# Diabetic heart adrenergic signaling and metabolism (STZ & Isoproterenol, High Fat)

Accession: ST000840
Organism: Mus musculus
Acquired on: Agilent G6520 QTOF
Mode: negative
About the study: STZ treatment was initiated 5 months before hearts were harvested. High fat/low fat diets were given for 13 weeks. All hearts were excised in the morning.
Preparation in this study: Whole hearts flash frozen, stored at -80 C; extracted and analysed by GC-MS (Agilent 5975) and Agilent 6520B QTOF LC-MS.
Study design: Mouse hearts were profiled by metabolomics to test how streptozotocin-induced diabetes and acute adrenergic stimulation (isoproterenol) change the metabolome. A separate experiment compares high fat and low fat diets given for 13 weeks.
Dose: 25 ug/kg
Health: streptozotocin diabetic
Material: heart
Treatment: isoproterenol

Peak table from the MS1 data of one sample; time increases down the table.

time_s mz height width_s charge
1698 392.271 1.1e3 18 -
1699 793.277 9.6e2 14 -
1700 819.545 8.1e2 17 -
1701 640.184 1.3e3 22 -
1701 780.468 8.5e2 32 1
1701 275.093 8.1e2 127 -
1702 194.895 1.1e3 27 -
1702 485.228 1.0e3 15 2
1702 259.907 9.1e2 32 -
1702 967.509 8.4e2 48 -
1702 233.035 7.9e2 13 -
1704 971.472 1.5e3 26 1
1704 681.133 8.8e2 19 -
1705 463.127 9.1e2 24 -
1708 1187.705 1.6e3 101 -
1710 866.538 8.2e2 6 -
1712 312.894 8.6e2 33 -
1713 465.108 1.5e3 24 -
1713 780.461 9.0e2 6 -
1714 1185.695 2.7e3 107 1
1715 285.087 9.2e2 5 -
1715 784.463 8.2e2 51 -
1715 777.509 8.2e2 21 -
1716 171.126 9.4e2 12 -
1717 837.508 3.5e3 100 -
1717 289.045 9.3e2 14 -
1718 592.339 1.6e3 92 -
1718 958.200 8.9e2 7 -
1719 697.149 2.8e3 49 -
1723 924.483 1.1e3 27 -
1723 710.206 8.8e2 17 -
1724 856.480 3.3e3 95 -
1724 443.113 1.6e3 304 -
1724 461.241 1.2e3 28 -
1726 660.176 2.2e3 32 -
1726 907.230 8.9e2 27 -
1727 857.483 1.9e3 94 -
1728 661.176 1.5e3 24 1
1728 247.031 8.5e2 7 -
1729 923.477 1.9e3 31 -
1729 698.150 1.3e3 46 -
1730 289.044 9.8e2 27 -
1731 659.174 4.3e3 28 -
1732 592.844 1.1e3 65 2
1732 208.060 8.2e2 75 -
1734 709.201 1.8e3 32 1
1736 872.484 1.1e3 15 -
1737 257.911 1.0e3 75 -
1738 853.244 9.0e2 41 1
1739 673.226 1.6e3 24 1
1740 138.933 8.3e2 18 -
1741 846.480 1.0e3 26 -
1742 644.478 1.9e3 110 1
1743 820.439 1.2e3 51 -
1743 780.470 1.0e3 35 1
1747 777.505 1.2e3 35 -
1749 751.517 9.1e2 108 -
1750 693.947 8.3e2 34 -
1754 769.461 8.5e2 5 -
1755 775.517 4.5e3 138 -
1755 442.117 1.2e3 85 -
1755 670.491 8.5e2 10 -
1755 265.138 8.1e2 10 -
1756 791.546 2.1e3 132 -
1757 801.447 8.3e2 19 -
1759 248.961 1.5e3 167 -
1759 820.436 1.3e3 31 -
1759 766.518 8.8e2 51 -
1760 872.518 1.0e3 25 -
1760 846.489 9.7e2 16 -
1764 593.346 8.3e2 92 -
1764 789.961 8.1e2 8 -
1765 309.208 1.1e3 41 -
1765 991.919 9.5e2 204 -
1766 872.512 1.1e3 11 -
1767 442.121 8.9e2 6 -
1768 846.472 1.3e3 16 -
1769 259.909 8.7e2 63 -
1769 247.033 8.5e2 25 -
1772 282.239 9.1e2 94 -
1774 777.516 9.8e2 9 -
1774 784.463 9.7e2 71 1
1775 857.482 1.2e3 22 -
1776 820.536 1.4e3 50 -
1776 670.503 8.7e2 40 -
1777 232.909 1.1e3 6 -
1778 329.272 2.4e3 75 -
1778 769.469 9.3e2 32 1
1779 846.489 1.2e3 10 -
1779 285.085 9.3e2 62 -
1780 817.561 8.3e2 8 -
1780 262.995 8.1e2 42 -
1781 227.189 1.0e3 95 -
1783 389.292 1.5e3 67 -
1784 285.084 9.5e2 27 -
1785 831.254 3.9e3 58 1
1785 995.977 1.4e3 170 -
1785 848.500 8.5e2 17 -
1785 890.517 8.5e2 25 -
1786 519.093 8.5e2 11 -
1787 959.941 1.3e3 71 -
1789 825.570 8.9e2 84 1
1790 846.492 1.5e3 23 -
1790 833.254 1.1e3 30 1
1790 768.517 9.0e2 20 -
1790 821.542 9.0e2 27 -
1790 784.455 8.0e2 26 -
1791 592.340 1.2e3 32 2
1791 329.270 1.1e3 8 -
1793 833.554 2.4e3 147 -
1793 275.093 1.0e3 78 -
1795 866.549 1.7e3 120 1
1795 700.475 1.0e3 44 -
1795 817.551 8.2e2 8 -
1796 796.281 1.0e3 41 -
1796 778.482 9.1e2 19 -
1798 777.520 8.9e2 5 -
1798 316.866 8.3e2 24 -
1799 603.938 1.2e3 54 -
1799 247.033 9.9e2 19 -
1800 848.511 1.3e3 20 -
1801 232.912 1.2e3 81 -
1802 801.444 1.0e3 8 -
1802 777.482 8.8e2 6 -
1803 336.883 1.0e3 36 -
1805 890.523 1.0e3 30 -
1809 779.460 3.3e3 141 -
1809 327.218 1.9e3 210 -
1810 309.210 1.3e3 59 -
1810 628.520 9.2e2 27 -
1810 805.475 9.2e2 29 -
1810 519.088 9.0e2 23 1
1811 802.514 1.3e3 128 -
1812 380.960 8.2e2 35 -
1812 847.502 8.1e2 36 -
1814 247.033 9.7e2 9 -
1815 849.516 1.0e3 38 -
1816 832.550 4.1e3 157 -
1816 233.033 9.0e2 26 -
1816 817.557 8.7e2 58 -
1817 777.477 1.1e3 6 -
1818 407.140 1.1e3 70 -
1818 805.478 1.0e3 13 -
1818 878.547 8.4e2 40 -
1819 670.499 9.1e2 7 -
1820 865.548 4.1e3 146 -
1821 848.518 1.9e3 64 -
1821 780.470 1.6e3 51 -
1823 758.536 9.4e2 15 1
1824 872.535 2.0e3 55 -
1825 778.471 8.5e2 11 -
1826 289.045 1.0e3 23 -
1827 465.115 1.2e3 7 -
1827 247.037 1.0e3 22 -
1827 912.533 8.5e2 57 1
1828 846.526 2.2e3 25 1
1828 761.457 8.6e2 87 -
1829 804.490 8.0e2 9 -
1830 791.539 1.1e3 14 -
1833 257.912 1.1e3 42 -
1833 822.548 9.4e2 5 -
1835 465.111 1.3e3 44 -
1835 814.507 8.0e2 50 -
1836 890.532 1.4e3 74 -
1836 780.478 1.4e3 12 1
1836 227.190 1.3e3 12 -
1836 778.487 9.6e2 37 -
1837 849.523 9.9e2 43 -
1837 233.032 9.8e2 21 -
1843 813.506 9.9e2 62 1
1845 889.541 2.8e3 72 -
1845 959.945 1.3e3 42 -
1845 847.541 1.2e3 11 -
1846 116.955 1.4e3 73 -
1846 777.448 1.1e3 10 -
1848 833.544 1.6e3 5 -
1851 819.551 3.0e3 142 -
1851 805.467 1.1e3 33 -
1851 247.037 9.3e2 4 -
1852 833.550 1.7e3 26 -
1852 603.938 1.1e3 47 -
1853 732.511 1.1e3 37 -
1855 519.092 8.3e2 49 -
1858 847.533 1.4e3 20 -
1858 391.272 8.6e2 27 -
1858 711.915 8.5e2 105 -
1859 285.088 9.5e2 8 -
1860 780.483 9.9e2 12 -
1860 958.205 9.4e2 9 -
1860 630.519 8.2e2 32 -
1863 900.538 1.2e3 85 -
1864 701.468 8.0e2 13 -
1865 866.546 1.4e3 50 -
1866 809.550 1.1e3 10 -
1866 745.461 9.4e2 12 -
1866 778.496 9.4e2 5 -
1866 233.032 9.1e2 9 -
1868 793.534 3.5e3 244 -
1868 830.476 1.1e3 25 -
1868 959.948 1.1e3 10 -
1869 630.515 8.8e2 10 -
1870 248.961 1.2e3 67 -
1871 769.502 1.6e3 92 -
1871 770.495 1.3e3 77 -
1871 759.539 8.7e2 31 -
1872 316.866 9.0e2 67 -
1876 758.541 1.6e3 45 -
1876 802.531 9.0e2 9 -
1877 899.535 2.0e3 67 -
1877 674.463 1.1e3 61 -
1878 519.089 8.2e2 27 -
1881 958.205 9.1e2 11 -
1881 275.093 9.0e2 40 -
1882 673.457 2.2e3 96 -
1882 232.989 8.4e2 25 -
1883 285.085 1.2e3 105 -
1883 592.842 8.2e2 17 -
1884 751.512 1.2e3 143 -
1885 732.507 1.2e3 34 -
1885 637.183 8.4e2 71 1
1886 795.529 4.0e3 143 -
1886 700.482 1.7e3 202 -
1887 779.480 9.7e2 13 -
1888 804.449 1.8e3 80 -
1888 745.462 9.5e2 20 -
1889 739.483 3.4e3 77 -
1889 873.560 1.1e3 36 -
1889 257.914 8.2e2 19 -
1891 796.523 2.5e3 129 1
1891 146.020 1.2e3 86 -
1892 832.525 1.0e3 9 -
1893 233.033 1.1e3 52 -
1894 758.539 1.8e3 80 -
1894 849.528 8.6e2 39 -
1895 768.506 2.6e3 136 -
1895 831.473 8.5e2 77 -
1896 778.516 1.1e3 22 -
1896 991.919 8.3e2 149 -
1897 479.156 9.2e2 132 -
1899 600.212 1.3e3 145 -
1899 674.459 1.1e3 23 -
1899 247.038 1.0e3 10 -
1901 802.536 8.4e2 30 -
1902 787.503 3.8e3 96 -
1902 805.454 1.2e3 63 -
1902 227.192 9.4e2 12 -
1903 759.535 8.6e2 24 -
1904 715.479 1.3e3 16 -
1905 391.270 8.4e2 27 -
1906 732.503 1.1e3 30 -
1906 807.460 8.2e2 27 -
1907 873.571 1.1e3 31 -
1907 770.507 1.1e3 73 -
1907 284.253 8.5e2 28 -
1908 289.046 9.2e2 28 -
1909 138.932 8.1e2 28 -
1909 762.484 8.0e2 5 -
1912 208.058 9.3e2 7 -
1913 789.503 1.1e3 39 -
1913 227.188 9.2e2 44 -
1914 732.516 9.6e2 8 -
1914 762.495 8.0e2 8 -
1916 406.141 2.9e3 196 -
1916 136.929 8.7e2 38 -
1916 146.017 8.3e2 10 -
1916 832.465 8.1e2 10 -
1918 407.139 1.1e3 113 -
1918 1024.332 1.0e3 67 -
1919 1025.329 1.0e3 76 -
1920 727.515 8.0e2 9 -
1921 285.086 1.4e3 121 -
1921 282.238 1.0e3 108 -
1921 759.536 9.1e2 21 -
1923 830.463 1.7e3 62 1
1923 1023.326 1.5e3 67 -
1924 620.574 9.9e2 135 -
1926 791.515 9.6e2 49 -
1927 852.536 9.7e2 40 -
1928 873.560 1.3e3 20 -
1929 519.088 8.3e2 35 -
1930 779.517 8.8e2 8 -
1932 465.107 1.3e3 18 -
1932 825.515 8.6e2 46 -
1933 753.442 9.0e2 10 -
1934 701.480 1.0e3 19 -
1935 285.210 9.6e2 51 -
1936 407.145 1.0e3 7 -
1936 797.523 1.0e3 58 -
1936 675.459 8.0e2 67 -
1937 866.538 1.1e3 80 -
1938 248.961 1.3e3 41 -
1938 247.035 1.1e3 57 -
1939 740.495 4.5e3 49 -
1939 712.429 9.8e2 115 -
1940 876.575 8.6e2 97 -
1940 233.034 8.5e2 9 -
1941 778.509 2.6e3 58 -
1941 824.515 1.7e3 108 -
1941 232.992 9.9e2 7 -
1944 741.499 2.2e3 43 -
1944 303.219 1.3e3 119 -
1945 789.495 1.1e3 7 -
1945 247.033 9.6e2 11 -
1945 620.574 9.6e2 54 -
1946 253.205 9.9e2 58 -
1946 232.989 8.9e2 5 -
1947 770.523 8.7e2 26 -
1948 257.911 9.9e2 94 -
1948 738.451 8.0e2 35 -
1949 897.574 1.8e3 108 -
1949 753.452 1.1e3 36 -
1949 742.502 8.3e2 47 -
1950 852.536 1.0e3 65 -
1950 769.512 9.0e2 43 -
1950 839.532 8.3e2 88 -
1950 275.093 8.2e2 74 -
1951 120.030 9.9e2 55 -
1951 271.089 8.2e2 14 -
1952 813.509 1.3e3 16 -
1952 782.475 8.4e2 83 -
1953 745.455 1.7e3 116 -
1953 810.532 1.1e3 16 -
1953 849.534 1.1e3 46 -
1953 465.109 1.0e3 12 -
1953 289.045 9.1e2 37 -
1954 756.466 8.7e2 99 -
1954 479.157 8.2e2 61 -
1955 798.508 1.3e3 47 -
1955 807.468 8.2e2 12 -
1956 834.519 9.1e2 50 -
1957 654.535 8.5e2 59 -
1958 808.551 3.7e3 126 1
1958 878.560 1.3e3 149 -
1958 898.576 8.2e2 71 -
1959 465.116 9.1e2 7 -
1959 759.530 8.1e2 13 -
1960 136.928 8.1e2 52 -
1961 873.566 1.6e3 46 -
1961 248.963 1.2e3 10 -
1961 913.549 1.1e3 82 -
1961 232.989 8.6e2 9 -
1961 780.510 8.0e2 13 -
1964 724.486 2.6e3 77 -
1964 802.527 8.1e2 33 -
1965 755.460 1.6e3 96 -
1966 465.107 1.1e3 17 -
1967 840.543 2.9e3 132 -
1967 753.455 9.0e2 12 -
1968 751.503 1.5e3 109 1
1968 233.033 1.0e3 27 -
1969 842.537 9.4e2 74 -
1969 761.493 9.4e2 12 -
1971 841.546 1.6e3 125 -
1971 781.474 1.1e3 40 -
1972 120.031 8.5e2 24 -
1973 779.518 9.4e2 27 -
1973 430.955 8.6e2 41 -
1974 750.501 4.1e3 152 -
1975 904.523 7.9e2 23 -
1976 810.542 9.9e2 8 -
1976 612.490 8.1e2 53 -
1977 657.550 1.0e3 144 -
1982 289.044 8.1e2 8 -
1983 876.578 8.3e2 28 1
1984 762.492 8.4e2 22 -
1986 824.526 1.2e3 28 -
1988 698.482 8.0e2 15 -
1989 849.561 1.2e3 20 -
1989 465.113 9.8e2 14 -
1990 232.990 8.9e2 65 -
1990 253.205 8.4e2 47 -
1990 652.564 8.1e2 42 -
1991 329.235 1.6e3 95 -
1994 758.489 1.0e3 15 -
1994 282.238 9.1e2 65 -
1995 653.451 1.1e3 19 -
1995 880.548 1.0e3 17 -
1996 837.519 1.6e3 86 -
1996 654.535 1.4e3 39 -
1996 771.533 8.4e2 7 -
1997 848.553 3.5e3 118 -
2000 636.187 9.0e2 82 -
2001 885.521 2.8e3 68 -
2001 849.566 1.1e3 23 -
2002 816.545 2.6e3 79 1
2005 754.511 1.4e3 75 -
2005 465.109 1.0e3 22 1
2005 753.504 8.8e2 95 -
2006 631.522 1.4e3 46 -
2006 880.559 1.0e3 46 1
2006 771.544 9.6e2 38 -
2006 780.520 9.2e2 18 -
2007 682.563 1.2e3 39 -
2008 726.508 4.2e3 88 -
2008 784.555 3.4e3 67 -
2008 886.523 1.6e3 65 -
2009 840.519 1.4e3 42 -
2009 849.576 1.1e3 17 1
2009 755.489 9.4e2 17 1
2009 136.930 8.4e2 12 -
